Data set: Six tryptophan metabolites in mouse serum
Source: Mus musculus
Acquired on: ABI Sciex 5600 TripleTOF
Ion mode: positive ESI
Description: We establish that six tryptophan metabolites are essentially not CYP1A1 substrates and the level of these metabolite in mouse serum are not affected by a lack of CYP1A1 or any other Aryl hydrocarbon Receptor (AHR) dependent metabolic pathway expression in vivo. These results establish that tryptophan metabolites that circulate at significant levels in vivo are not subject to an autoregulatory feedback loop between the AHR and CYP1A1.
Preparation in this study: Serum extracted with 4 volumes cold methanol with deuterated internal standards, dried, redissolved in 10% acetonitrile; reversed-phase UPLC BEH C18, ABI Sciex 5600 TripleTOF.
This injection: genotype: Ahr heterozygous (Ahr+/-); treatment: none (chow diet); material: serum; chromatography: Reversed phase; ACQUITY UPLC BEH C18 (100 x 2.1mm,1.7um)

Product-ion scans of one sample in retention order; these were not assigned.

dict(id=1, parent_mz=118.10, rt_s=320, Mz=[55.9338, 58.0646, 59.0734, 71.9282, 72.9359, 89.9405], ab=[26.0, 100.0, 19.9, 13.4, 32.2, 11.9])

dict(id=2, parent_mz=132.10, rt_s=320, Mz=[50.0139, 51.0216, 55.9386, 62.9807, 72.9366, 77.0404, 86.0978, 90.9030, 104.0566, 105.0307], ab=[19.3, 17.3, 14.4, 22.9, 28.8, 80.7, 37.3, 100.0, 26.2, 13.2])

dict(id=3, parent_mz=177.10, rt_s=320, Mz=[56.9403, 72.9323, 89.0346, 91.0515, 98.9599, 121.0285, 149.0190, 149.0242, 158.9539, 160.0735], ab=[12.0, 27.2, 15.0, 22.8, 39.6, 70.0, 39.3, 100.0, 30.1, 30.2])

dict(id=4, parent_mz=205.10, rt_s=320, Mz=[55.0537, 59.0482, 83.0488, 101.0609, 111.0420, 111.0503, 130.9244, 146.0540, 163.9643, 187.0978], ab=[95.8, 57.4, 100.0, 98.3, 23.6, 55.1, 25.6, 54.2, 19.1, 66.4])

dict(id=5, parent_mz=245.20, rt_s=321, Mz=[200.1246], ab=[100.0])

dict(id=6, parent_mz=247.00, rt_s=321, Mz=[219.0960], ab=[100.0])

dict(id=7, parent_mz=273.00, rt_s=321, Mz=[133.0582, 148.0858, 227.0873, 227.1160, 255.1371], ab=[30.6, 16.2, 100.0, 60.0, 63.6])

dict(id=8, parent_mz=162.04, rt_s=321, Mz=[73.0276, 98.9599, 116.0711, 134.0639, 144.0627], ab=[100.0, 11.9, 56.1, 16.6, 7.2])

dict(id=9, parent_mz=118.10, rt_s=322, Mz=[55.9336, 56.9403, 58.0640, 59.0725, 71.9289, 72.9354, 89.9399], ab=[11.8, 4.0, 100.0, 30.1, 18.9, 48.9, 13.4])

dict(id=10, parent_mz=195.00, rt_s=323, Mz=[121.0628, 121.0803, 149.0719, 152.0681, 163.0734, 167.0823], ab=[19.0, 28.5, 100.0, 31.9, 33.0, 22.3])

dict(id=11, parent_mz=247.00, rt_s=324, Mz=[155.0276, 172.8578, 247.0030], ab=[15.8, 100.0, 39.8])

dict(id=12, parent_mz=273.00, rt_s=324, Mz=[55.9318, 123.9909, 125.9982, 127.0764, 151.0214, 164.8782, 169.0314, 170.0178, 255.0247, 255.1712], ab=[61.9, 26.4, 53.2, 26.7, 65.5, 30.4, 100.0, 92.6, 37.8, 75.6])

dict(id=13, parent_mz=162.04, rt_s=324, Mz=[69.0664, 70.0645, 73.0281, 116.0693, 134.0654, 144.0649], ab=[12.4, 8.3, 100.0, 64.2, 8.7, 13.5])

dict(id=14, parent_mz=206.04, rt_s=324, Mz=[55.0530, 102.0642, 112.0466, 117.0568, 130.0566, 130.0676, 131.0698, 145.0883, 160.1113, 188.0959], ab=[10.3, 8.8, 10.0, 7.4, 10.8, 12.7, 20.6, 9.3, 100.0, 11.8])

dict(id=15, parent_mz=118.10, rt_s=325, Mz=[55.9329, 56.0478, 58.0648, 59.0723, 71.9280, 72.9368, 89.9383], ab=[12.1, 7.5, 100.0, 24.3, 27.5, 54.2, 17.6])

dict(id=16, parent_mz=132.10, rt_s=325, Mz=[51.0254, 69.0691, 71.9283, 72.9349, 73.9363, 77.0391, 86.0959, 90.9024, 90.9361, 104.0504], ab=[9.2, 24.6, 16.8, 14.7, 20.6, 34.4, 100.0, 67.8, 10.3, 11.0])

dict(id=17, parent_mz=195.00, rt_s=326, Mz=[77.0357, 108.0538, 149.0761, 163.0832, 165.0757, 177.0773, 177.0958], ab=[8.0, 47.3, 100.0, 46.5, 23.4, 36.3, 18.2])

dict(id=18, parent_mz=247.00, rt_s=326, Mz=[116.0702, 247.0006], ab=[61.7, 100.0])

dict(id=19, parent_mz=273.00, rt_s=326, Mz=[131.0846, 140.9884, 166.8943, 255.0290], ab=[22.2, 91.9, 100.0, 61.8])

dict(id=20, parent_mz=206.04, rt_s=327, Mz=[55.9354, 91.0495, 133.0285, 146.0919], ab=[16.2, 62.1, 100.0, 52.4])

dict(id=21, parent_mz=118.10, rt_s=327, Mz=[55.9335, 58.0642, 59.0730, 71.9288, 72.9366, 89.9381], ab=[16.2, 100.0, 34.5, 27.4, 48.3, 10.9])

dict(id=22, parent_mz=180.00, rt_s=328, Mz=[138.9632], ab=[100.0])

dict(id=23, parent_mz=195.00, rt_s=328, Mz=[77.0406, 79.0514, 92.0481, 120.0481, 121.0711, 149.0749, 149.1061, 153.9088, 167.1001], ab=[24.5, 16.6, 100.0, 10.2, 81.9, 68.2, 17.0, 23.1, 24.1])

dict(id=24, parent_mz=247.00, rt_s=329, Mz=[246.9836, 247.0493, 247.0607, 247.0939, 247.1148, 247.1403, 247.1661, 247.1768], ab=[3.5, 17.3, 20.9, 100.0, 42.3, 15.5, 32.8, 6.9])

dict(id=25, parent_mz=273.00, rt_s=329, Mz=[120.8840, 120.9810, 137.0058, 164.9993, 180.9933, 191.0038, 195.0068, 216.9995, 237.0196, 255.0312], ab=[12.6, 9.5, 16.8, 18.4, 15.4, 11.9, 12.0, 8.4, 89.6, 100.0])

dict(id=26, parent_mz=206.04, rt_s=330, Mz=[91.0536, 105.0739, 110.0696, 133.0978, 160.0499, 160.1086], ab=[8.9, 47.7, 29.3, 10.7, 11.8, 100.0])

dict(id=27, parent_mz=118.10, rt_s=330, Mz=[55.9340, 56.9402, 58.0650, 59.0716, 71.9257, 71.9309, 72.9369, 76.9303, 89.9392], ab=[13.1, 4.0, 100.0, 33.4, 7.7, 4.9, 52.5, 8.2, 11.9])

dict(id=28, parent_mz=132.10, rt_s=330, Mz=[51.0236, 55.9343, 59.0340, 62.9286, 71.9295, 72.9292, 72.9392, 77.0385, 90.9020, 90.9432], ab=[14.7, 36.1, 9.1, 26.9, 10.1, 13.8, 40.6, 20.9, 100.0, 33.7])

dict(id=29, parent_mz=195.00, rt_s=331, Mz=[91.0505, 91.0588, 92.0547, 92.0629, 121.0769, 123.0133, 135.0796, 136.0477, 149.0760, 163.0740], ab=[19.6, 16.4, 100.0, 19.7, 30.2, 15.2, 31.9, 32.0, 25.1, 43.8])

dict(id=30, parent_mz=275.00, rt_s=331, Mz=[98.9716, 113.9370, 116.0752, 155.0264, 171.0334, 185.9664, 186.9629, 233.9813], ab=[26.0, 9.3, 37.6, 43.4, 45.6, 47.5, 47.7, 100.0])

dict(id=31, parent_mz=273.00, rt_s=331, Mz=[96.9806, 193.0280, 197.0812, 209.1363, 227.1399, 232.0244, 255.0242], ab=[8.6, 48.6, 18.4, 37.9, 26.4, 100.0, 69.9])

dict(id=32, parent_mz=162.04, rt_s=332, Mz=[70.0701, 73.0268, 88.0768, 91.0534, 116.0627, 116.0719, 144.0858], ab=[4.8, 100.0, 5.4, 11.0, 6.2, 37.6, 6.9])

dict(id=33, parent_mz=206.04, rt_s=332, Mz=[55.0536, 83.0440, 84.0497, 101.0574, 111.0500, 117.0377, 160.1009], ab=[50.2, 41.2, 31.1, 22.7, 47.6, 36.6, 100.0])

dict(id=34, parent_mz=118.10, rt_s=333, Mz=[55.9331, 58.0648, 59.0729, 71.9296, 72.9371, 89.9395], ab=[9.9, 100.0, 26.0, 16.6, 41.5, 11.1])

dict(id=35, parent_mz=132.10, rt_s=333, Mz=[51.0238, 55.9344, 62.9287, 72.9372, 73.9357, 77.0389, 86.0950, 89.9050, 89.9400, 90.9019], ab=[8.6, 10.9, 15.4, 36.9, 27.2, 27.9, 19.1, 9.2, 16.1, 100.0])

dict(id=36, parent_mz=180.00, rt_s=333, Mz=[91.0517], ab=[100.0])

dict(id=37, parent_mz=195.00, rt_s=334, Mz=[65.0369, 66.0422, 76.0383, 77.0402, 91.0535, 92.0574], ab=[6.7, 6.9, 16.0, 6.0, 51.7, 100.0])

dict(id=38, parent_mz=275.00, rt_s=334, Mz=[56.0453, 115.9590, 122.0362, 126.9458, 171.1020, 173.9637, 185.9711, 215.9724, 229.0921], ab=[19.1, 9.2, 9.4, 19.2, 22.3, 33.6, 46.4, 100.0, 38.6])

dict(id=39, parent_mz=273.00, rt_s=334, Mz=[96.9816, 159.0094, 168.1046, 188.0381, 232.0281, 254.8623], ab=[25.0, 7.9, 8.1, 63.4, 100.0, 13.3])

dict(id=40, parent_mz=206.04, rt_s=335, Mz=[73.0286, 83.0553, 84.0514, 91.0488, 112.0487, 130.0579, 131.0627, 188.0990], ab=[58.1, 17.7, 35.6, 46.3, 77.1, 44.3, 100.0, 53.2])

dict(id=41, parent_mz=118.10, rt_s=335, Mz=[55.9350, 58.0642, 59.0729, 71.9288, 72.9365, 89.9405, 91.0558], ab=[14.6, 100.0, 26.3, 14.3, 42.9, 17.6, 18.6])

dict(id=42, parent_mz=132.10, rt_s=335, Mz=[51.0229, 55.9362, 62.9273, 71.9283, 72.9347, 73.9370, 77.0379, 86.0941, 90.9026, 104.0545], ab=[28.3, 17.4, 18.5, 16.5, 73.0, 20.0, 44.3, 7.2, 100.0, 31.7])

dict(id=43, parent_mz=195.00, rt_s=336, Mz=[65.0375, 66.0405, 76.0384, 77.0402, 91.0536, 92.0569, 131.0864, 149.0975, 163.0860, 177.0918], ab=[6.6, 8.1, 12.6, 5.3, 61.9, 100.0, 6.2, 6.8, 4.9, 5.7])

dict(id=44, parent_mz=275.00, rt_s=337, Mz=[148.0349, 159.0925, 173.9632, 175.0974, 215.9625, 215.9791, 229.0910, 257.1276], ab=[100.0, 13.8, 57.8, 43.5, 16.1, 48.3, 66.4, 70.3])

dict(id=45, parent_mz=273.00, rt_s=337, Mz=[96.9821, 159.0174, 164.8735, 188.0406, 219.0978, 231.9822, 232.0308, 237.1186, 246.0758, 246.0964], ab=[100.0, 10.5, 7.1, 83.7, 8.2, 33.8, 67.7, 34.2, 13.1, 17.4])

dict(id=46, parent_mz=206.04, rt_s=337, Mz=[73.0250, 143.0700, 160.0991, 181.0495], ab=[67.5, 47.3, 100.0, 53.2])

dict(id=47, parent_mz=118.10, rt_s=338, Mz=[55.9342, 58.0641, 59.0730, 71.9288, 72.9379, 76.9335, 89.9365, 91.0552, 100.9424], ab=[22.3, 100.0, 21.5, 23.7, 74.7, 5.6, 12.8, 9.2, 5.2])

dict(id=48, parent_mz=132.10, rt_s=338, Mz=[55.9334, 62.9284, 71.9261, 72.9349, 73.9372, 77.0385, 86.0930, 90.9040, 90.9400, 113.9629], ab=[16.5, 22.2, 30.5, 75.1, 25.3, 40.2, 14.4, 100.0, 36.4, 26.5])

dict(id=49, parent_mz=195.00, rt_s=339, Mz=[84.0800, 91.0553, 92.0564, 107.0838, 115.0600, 121.0946, 135.0802, 149.0697, 149.0874, 163.0732], ab=[11.7, 58.1, 100.0, 26.3, 13.6, 21.0, 25.9, 11.6, 58.2, 12.2])

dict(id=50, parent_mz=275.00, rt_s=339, Mz=[77.0425, 120.0444, 130.0486, 130.0558, 143.9425, 148.0452, 170.0304, 233.9868, 257.0655, 270.9814], ab=[37.5, 37.5, 100.0, 19.5, 10.3, 93.7, 61.4, 39.3, 54.9, 14.1])

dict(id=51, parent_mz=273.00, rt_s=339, Mz=[109.0995, 163.1191, 164.8689, 210.0714], ab=[72.0, 88.1, 88.6, 100.0])

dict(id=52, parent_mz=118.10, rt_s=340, Mz=[55.9334, 58.0647, 59.0725, 59.9289, 71.9305, 72.9372, 76.9311, 89.9405], ab=[29.3, 100.0, 36.4, 4.1, 14.9, 57.7, 5.9, 17.1])

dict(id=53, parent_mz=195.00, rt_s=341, Mz=[86.0989, 91.0530, 93.0704, 96.9787, 121.0780, 149.0759, 163.0679, 177.0869], ab=[8.7, 35.9, 9.1, 37.0, 41.3, 45.9, 12.0, 100.0])

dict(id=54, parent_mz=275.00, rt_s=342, Mz=[129.0731, 130.0440, 139.9662, 143.0862, 149.0569, 153.0138, 173.9600, 185.9570, 257.0788], ab=[83.3, 83.6, 43.3, 43.8, 44.7, 45.3, 72.5, 100.0, 88.2])

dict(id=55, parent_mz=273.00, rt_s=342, Mz=[55.9339, 68.0473, 139.0000, 153.9846, 153.9957, 155.9745, 156.9907, 168.0021, 169.0182, 238.0682], ab=[21.1, 11.7, 100.0, 52.6, 52.6, 17.6, 70.8, 18.3, 36.8, 65.4])

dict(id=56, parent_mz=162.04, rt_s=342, Mz=[72.9387, 73.0275, 116.0715, 118.0652], ab=[5.9, 100.0, 66.1, 5.0])

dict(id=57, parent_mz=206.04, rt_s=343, Mz=[91.0543, 118.0614, 123.0783, 123.0861, 142.0671, 160.0893, 181.0541, 189.0775], ab=[33.5, 28.6, 39.0, 29.2, 10.5, 100.0, 47.3, 96.6])

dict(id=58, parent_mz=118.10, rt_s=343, Mz=[55.9348, 58.0649, 59.0731, 59.9299, 71.9293, 72.9363, 89.9384], ab=[18.2, 100.0, 26.7, 11.9, 26.7, 58.6, 9.6])

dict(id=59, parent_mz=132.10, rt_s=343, Mz=[55.9346, 62.9299, 71.9289, 72.9345, 73.9399, 77.0380, 86.0951, 90.9021, 90.9415, 113.9607], ab=[12.5, 11.6, 21.7, 33.1, 15.3, 25.2, 59.0, 100.0, 8.0, 6.7])

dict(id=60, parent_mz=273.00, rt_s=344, Mz=[129.0713, 164.8788, 185.0513, 227.1346], ab=[83.5, 70.8, 100.0, 27.7])

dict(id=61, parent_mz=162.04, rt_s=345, Mz=[70.0642, 73.0277, 116.0499, 116.0714], ab=[14.4, 100.0, 11.7, 54.3])

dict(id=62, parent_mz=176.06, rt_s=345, Mz=[161.0892], ab=[100.0])

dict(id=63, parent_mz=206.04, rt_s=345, Mz=[72.9382, 121.0642, 165.0257, 188.0309], ab=[77.6, 100.0, 87.6, 31.2])

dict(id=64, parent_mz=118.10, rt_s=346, Mz=[55.9337, 58.0651, 59.0722, 71.9318, 72.9364, 76.9299, 89.9399], ab=[15.6, 100.0, 20.6, 24.4, 48.3, 7.7, 9.8])

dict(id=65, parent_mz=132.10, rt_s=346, Mz=[55.9334, 56.9347, 62.9276, 71.9258, 72.9342, 73.9390, 77.0421, 86.0957, 89.9377, 90.9018], ab=[7.8, 15.1, 17.7, 11.4, 41.9, 13.2, 18.4, 26.7, 9.0, 100.0])

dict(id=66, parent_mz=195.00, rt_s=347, Mz=[55.0155, 55.9302, 91.0518, 121.0665, 125.0594, 136.0477, 149.0726, 163.0731, 177.0971], ab=[5.9, 5.9, 26.4, 26.1, 26.5, 18.4, 38.6, 30.3, 100.0])

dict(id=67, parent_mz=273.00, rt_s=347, Mz=[127.0292, 130.0672, 185.0523, 204.0128, 213.0611, 227.1389, 231.0723, 240.0836, 255.1099, 255.1257], ab=[13.8, 41.9, 100.0, 70.0, 53.7, 55.4, 18.6, 38.0, 78.3, 39.1])

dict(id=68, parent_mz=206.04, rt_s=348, Mz=[73.0276, 147.0655, 160.0976], ab=[41.3, 10.7, 100.0])

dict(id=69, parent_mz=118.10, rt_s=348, Mz=[55.9329, 56.9434, 58.0650, 59.0717, 71.9280, 72.0796, 72.9367, 89.9383], ab=[11.2, 4.4, 100.0, 19.8, 21.4, 7.2, 61.7, 10.0])

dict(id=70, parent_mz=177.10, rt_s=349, Mz=[55.9338, 72.9373, 89.9400, 91.0525, 94.8991, 96.9597, 117.9336, 131.0848, 149.0247, 158.9699], ab=[26.7, 28.5, 54.2, 13.6, 13.9, 18.8, 20.7, 16.4, 100.0, 6.0])

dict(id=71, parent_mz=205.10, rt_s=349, Mz=[55.0209, 91.0586, 115.0551, 117.0523, 117.0722, 130.9197, 131.0808, 146.0581, 149.0191, 159.0723], ab=[24.5, 79.0, 35.5, 47.8, 47.8, 50.5, 50.5, 100.0, 67.3, 69.6])

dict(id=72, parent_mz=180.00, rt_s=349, Mz=[137.0839], ab=[100.0])

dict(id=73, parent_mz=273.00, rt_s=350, Mz=[96.9586, 102.9465, 128.1400, 141.0673, 169.0523, 185.0651, 186.1035, 197.0096, 213.0631, 254.8736], ab=[37.9, 52.0, 58.1, 30.5, 100.0, 34.9, 35.0, 72.0, 93.6, 81.9])

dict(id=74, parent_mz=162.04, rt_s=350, Mz=[70.0678, 73.0276, 116.0702, 144.0686], ab=[15.7, 100.0, 58.7, 12.7])

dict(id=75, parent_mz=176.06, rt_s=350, Mz=[73.0263], ab=[100.0])

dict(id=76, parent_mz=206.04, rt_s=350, Mz=[118.0669], ab=[100.0])

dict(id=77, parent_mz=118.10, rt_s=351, Mz=[55.9327, 55.9396, 58.0639, 59.0738, 71.9302, 72.9363, 76.9340, 89.9401], ab=[12.4, 4.6, 100.0, 30.5, 28.5, 59.8, 7.6, 16.6])

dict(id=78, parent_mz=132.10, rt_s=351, Mz=[62.9268, 69.0695, 72.9328, 72.9423, 73.9376, 86.0931, 89.9378, 90.9029, 90.9431, 113.9611], ab=[36.4, 17.7, 24.1, 14.0, 14.1, 29.3, 34.7, 100.0, 48.4, 14.0])

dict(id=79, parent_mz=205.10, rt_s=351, Mz=[72.0465, 91.0517, 100.9283, 115.0518, 118.0623, 130.0604, 130.9182, 151.0714, 159.0810], ab=[67.3, 37.8, 39.8, 21.3, 43.1, 67.8, 22.7, 48.7, 100.0])

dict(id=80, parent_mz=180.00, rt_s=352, Mz=[138.9610], ab=[100.0])

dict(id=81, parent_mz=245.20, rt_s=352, Mz=[67.0533, 79.0542, 81.0693, 95.0843, 105.0711, 123.0793, 141.0921, 151.0729, 169.0852, 227.1278], ab=[9.9, 15.1, 21.4, 36.9, 8.2, 100.0, 11.9, 43.3, 34.9, 67.7])

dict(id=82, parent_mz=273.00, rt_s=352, Mz=[87.0966, 124.9924, 164.8763, 197.0753, 205.0506], ab=[53.2, 31.9, 36.6, 100.0, 81.6])

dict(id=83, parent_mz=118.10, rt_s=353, Mz=[55.9340, 56.0491, 58.0640, 59.0726, 71.9274, 72.9360, 89.9394], ab=[7.3, 5.6, 100.0, 22.3, 22.3, 44.4, 13.2])

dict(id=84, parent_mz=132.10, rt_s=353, Mz=[55.9358, 56.9353, 62.9277, 71.9294, 72.9346, 73.9380, 86.0920, 90.9019, 90.9433, 113.9515], ab=[13.9, 26.0, 27.6, 26.9, 27.2, 12.3, 10.6, 100.0, 8.2, 6.1])

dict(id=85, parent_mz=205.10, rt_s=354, Mz=[55.0161, 73.0275, 77.0364, 118.0623, 146.0598, 188.0728], ab=[26.4, 60.8, 31.2, 38.6, 43.0, 100.0])

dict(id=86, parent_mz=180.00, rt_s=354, Mz=[134.1014], ab=[100.0])

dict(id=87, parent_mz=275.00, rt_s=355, Mz=[78.0432], ab=[100.0])

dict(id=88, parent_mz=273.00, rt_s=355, Mz=[113.9726, 129.1028, 168.1330, 215.0808, 255.1667], ab=[53.5, 14.2, 64.9, 73.5, 100.0])

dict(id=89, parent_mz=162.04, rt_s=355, Mz=[73.0281, 77.0361, 82.0140, 116.0687, 134.0692], ab=[100.0, 7.9, 4.1, 23.0, 5.2])

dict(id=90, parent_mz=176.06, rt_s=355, Mz=[55.9321], ab=[100.0])

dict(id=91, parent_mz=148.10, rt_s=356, Mz=[65.0356, 92.0495], ab=[42.0, 100.0])

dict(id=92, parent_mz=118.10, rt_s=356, Mz=[57.8882, 58.0642, 59.0724, 71.9290, 72.9368, 89.9395], ab=[4.1, 100.0, 25.2, 11.8, 36.5, 4.8])

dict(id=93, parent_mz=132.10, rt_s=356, Mz=[62.9806, 71.9280, 72.9367, 73.9358, 89.9496, 90.9020, 90.9370, 103.9511, 104.0533, 117.0565], ab=[13.0, 37.5, 89.6, 68.1, 15.5, 100.0, 10.4, 11.1, 22.3, 23.6])

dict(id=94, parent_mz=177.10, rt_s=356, Mz=[55.9368, 72.9368, 91.0510, 96.9610, 117.0367, 131.0804, 149.0206, 158.9579, 159.0736, 160.0695], ab=[35.0, 31.5, 21.1, 4.8, 10.6, 11.3, 100.0, 31.0, 31.0, 18.7])

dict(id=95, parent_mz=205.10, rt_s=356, Mz=[55.0171, 69.0701, 73.0276, 87.0794, 101.0219, 105.0882, 118.0641, 149.0209, 149.0299, 205.1039], ab=[17.7, 8.2, 31.2, 7.8, 100.0, 7.1, 9.0, 10.2, 5.1, 6.0])

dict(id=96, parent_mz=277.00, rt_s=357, Mz=[277.0970, 277.1127, 277.1298, 277.1521, 277.1846], ab=[85.0, 66.7, 25.0, 100.0, 33.3])

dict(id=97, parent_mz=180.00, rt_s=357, Mz=[120.9468], ab=[100.0])

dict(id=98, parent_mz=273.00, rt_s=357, Mz=[127.0370, 130.0473, 142.0519, 155.0149, 173.0728, 186.1088, 200.0732, 210.0645], ab=[17.1, 17.3, 18.1, 18.9, 100.0, 83.0, 64.5, 88.2])

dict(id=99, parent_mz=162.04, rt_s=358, Mz=[70.0661, 73.0277, 116.0705, 146.0896], ab=[22.3, 100.0, 37.4, 7.3])

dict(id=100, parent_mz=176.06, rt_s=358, Mz=[176.1048, 176.1374], ab=[66.7, 100.0])
